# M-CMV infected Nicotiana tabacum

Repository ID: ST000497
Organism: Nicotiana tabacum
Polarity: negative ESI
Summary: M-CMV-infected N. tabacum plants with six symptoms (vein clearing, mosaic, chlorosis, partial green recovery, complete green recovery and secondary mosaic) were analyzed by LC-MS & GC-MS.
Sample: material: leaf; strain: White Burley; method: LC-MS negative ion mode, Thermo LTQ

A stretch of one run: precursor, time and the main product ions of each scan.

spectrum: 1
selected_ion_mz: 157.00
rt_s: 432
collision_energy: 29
No.	m/e	Rel. Int.
1	96.86	1
2	110.87	1
3	111.89	1
4	112.84	3
5	113.91	1
6	138.97	2
7	156.93	100

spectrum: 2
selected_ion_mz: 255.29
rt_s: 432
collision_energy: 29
No.	m/e	Rel. Int.
1	100.86	8
2	178.99	3
3	195.16	6
4	198.72	2
5	208.33	2
6	209.39	7
7	210.84	3
8	212.74	11
9	221.76	4
10	225.33	6
11	226.32	2
12	228.82	4
13	230.82	8
14	232.00	3
15	233.18	12
16	235.19	3
17	236.58	11
18	237.25	31
19	238.15	6
20	240.87	8
21	241.59	8
22	242.78	8
23	244.99	4
24	248.00	2
25	255.20	100

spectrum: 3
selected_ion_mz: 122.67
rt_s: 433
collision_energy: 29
No.	m/e	Rel. Int.
1	58.74	3
2	60.83	7
3	61.60	3
4	77.83	6
5	78.94	3
6	92.66	4
7	93.75	6
8	103.77	9
9	104.79	3
10	122.77	100

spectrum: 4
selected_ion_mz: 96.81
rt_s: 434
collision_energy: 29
No.	m/e	Rel. Int.
1	52.68	3
2	96.72	100

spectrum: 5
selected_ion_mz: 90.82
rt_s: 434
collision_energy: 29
No.	m/e	Rel. Int.
1	61.07	1
2	90.76	100

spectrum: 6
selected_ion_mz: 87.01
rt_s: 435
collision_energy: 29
No.	m/e	Rel. Int.
1	85.92	10
2	86.87	100

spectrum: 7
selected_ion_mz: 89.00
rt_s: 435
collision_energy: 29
No.	m/e	Rel. Int.
1	87.92	7
2	88.72	100

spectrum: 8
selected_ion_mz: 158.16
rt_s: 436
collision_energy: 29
No.	m/e	Rel. Int.
1	96.94	1
2	110.92	1
3	111.80	1
4	112.98	3
5	113.92	1
6	114.98	1
7	128.92	1
8	138.87	2
9	140.85	1
10	158.01	100

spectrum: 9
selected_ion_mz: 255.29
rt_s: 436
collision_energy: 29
No.	m/e	Rel. Int.
1	82.89	2
2	99.72	2
3	115.13	3
4	125.21	4
5	128.79	2
6	153.03	2
7	156.75	1
8	170.81	2
9	171.92	2
10	183.28	4
11	193.21	4
12	198.22	8
13	210.59	14
14	211.78	14
15	225.06	4
16	227.04	9
17	227.99	7
18	228.89	3
19	231.02	2
20	232.90	4
21	233.98	1
22	236.20	2
23	237.27	35
24	238.26	5
25	239.32	5
26	240.77	6
27	242.06	5
28	243.15	11
29	244.85	8
30	250.62	5
31	255.10	100

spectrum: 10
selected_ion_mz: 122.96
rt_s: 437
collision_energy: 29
No.	m/e	Rel. Int.
1	58.67	4
2	77.75	5
3	78.83	4
4	92.93	1
5	93.91	3
6	94.84	7
7	96.04	1
8	103.89	3
9	104.79	11
10	122.86	100

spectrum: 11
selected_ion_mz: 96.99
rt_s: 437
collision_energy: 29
No.	m/e	Rel. Int.
1	52.71	3
2	96.68	100

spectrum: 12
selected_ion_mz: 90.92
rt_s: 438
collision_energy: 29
No.	m/e	Rel. Int.
1	70.88	1
2	88.69	2
3	90.89	100

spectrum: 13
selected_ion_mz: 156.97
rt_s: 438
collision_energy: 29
No.	m/e	Rel. Int.
1	111.91	1
2	112.84	4
3	127.86	1
4	128.90	1
5	138.06	1
6	138.95	3
7	139.96	1
8	157.06	100

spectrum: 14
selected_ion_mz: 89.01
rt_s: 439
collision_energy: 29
No.	m/e	Rel. Int.
1	88.75	100

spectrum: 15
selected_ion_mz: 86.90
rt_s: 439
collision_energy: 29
No.	m/e	Rel. Int.
1	85.79	10
2	86.73	100

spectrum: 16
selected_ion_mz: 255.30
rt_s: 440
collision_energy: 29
No.	m/e	Rel. Int.
1	88.69	4
2	182.00	2
3	195.09	6
4	208.78	8
5	209.88	4
6	210.97	14
7	212.53	4
8	225.95	4
9	226.75	12
10	227.45	2
11	231.16	5
12	237.18	59
13	238.49	15
14	239.91	7
15	242.05	8
16	243.47	8
17	244.81	9
18	245.92	11
19	247.08	12
20	251.26	4
21	252.03	7
22	255.29	100

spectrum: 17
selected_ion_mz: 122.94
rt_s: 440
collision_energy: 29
No.	m/e	Rel. Int.
1	58.97	2
2	59.94	2
3	77.93	9
4	79.96	2
5	94.95	4
6	103.77	14
7	104.82	12
8	122.82	100

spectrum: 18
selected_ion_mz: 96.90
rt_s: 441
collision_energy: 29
No.	m/e	Rel. Int.
1	52.78	3
2	96.68	100

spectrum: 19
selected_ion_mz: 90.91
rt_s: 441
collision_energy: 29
No.	m/e	Rel. Int.
1	58.74	1
2	70.78	1
3	88.00	1
4	88.83	1
5	90.70	100

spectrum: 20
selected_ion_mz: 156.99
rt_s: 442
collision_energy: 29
No.	m/e	Rel. Int.
1	112.80	5
2	137.97	1
3	139.02	3
4	157.00	100

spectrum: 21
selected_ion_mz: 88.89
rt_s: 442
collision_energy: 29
No.	m/e	Rel. Int.
1	58.89	1
2	88.77	100

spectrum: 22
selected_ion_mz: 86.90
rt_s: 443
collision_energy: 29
No.	m/e	Rel. Int.
1	85.94	13
2	86.82	100

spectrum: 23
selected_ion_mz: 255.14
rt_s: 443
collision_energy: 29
No.	m/e	Rel. Int.
1	169.18	4
2	184.17	4
3	192.89	2
4	194.97	4
5	209.22	6
6	210.61	4
7	212.11	8
8	223.07	4
9	224.44	2
10	225.51	8
11	228.77	3
12	232.96	7
13	234.01	2
14	236.22	7
15	236.95	31
16	237.77	11
17	238.48	4
18	240.94	39
19	241.69	1
20	242.55	4
21	243.18	3
22	245.51	5
23	246.54	5
24	255.11	100

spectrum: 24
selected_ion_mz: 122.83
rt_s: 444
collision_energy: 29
No.	m/e	Rel. Int.
1	77.75	6
2	78.68	7
3	93.87	2
4	102.03	2
5	104.12	8
6	104.84	20
7	122.91	100

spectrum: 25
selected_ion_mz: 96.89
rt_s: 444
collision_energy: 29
No.	m/e	Rel. Int.
1	52.73	3
2	64.00	1
3	96.77	100

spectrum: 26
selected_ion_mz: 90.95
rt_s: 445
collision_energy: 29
No.	m/e	Rel. Int.
1	70.93	1
2	89.13	4
3	90.76	100

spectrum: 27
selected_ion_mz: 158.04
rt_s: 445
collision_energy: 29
No.	m/e	Rel. Int.
1	112.88	4
2	139.07	3
3	141.00	1
4	158.11	100

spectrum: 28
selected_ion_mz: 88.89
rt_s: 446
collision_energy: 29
No.	m/e	Rel. Int.
1	87.69	4
2	88.72	100

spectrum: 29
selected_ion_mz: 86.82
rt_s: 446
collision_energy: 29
No.	m/e	Rel. Int.
1	85.79	9
2	86.72	100

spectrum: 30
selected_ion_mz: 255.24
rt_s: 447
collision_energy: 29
No.	m/e	Rel. Int.
1	115.14	4
2	126.95	2
3	141.20	5
4	153.19	3
5	154.46	2
6	170.99	2
7	192.00	3
8	196.18	3
9	208.99	1
10	210.97	16
11	211.98	8
12	213.31	2
13	229.05	2
14	232.12	5
15	234.42	4
16	236.96	42
17	238.53	5
18	240.72	5
19	241.36	11
20	243.51	3
21	249.99	4
22	251.85	9
23	255.26	100
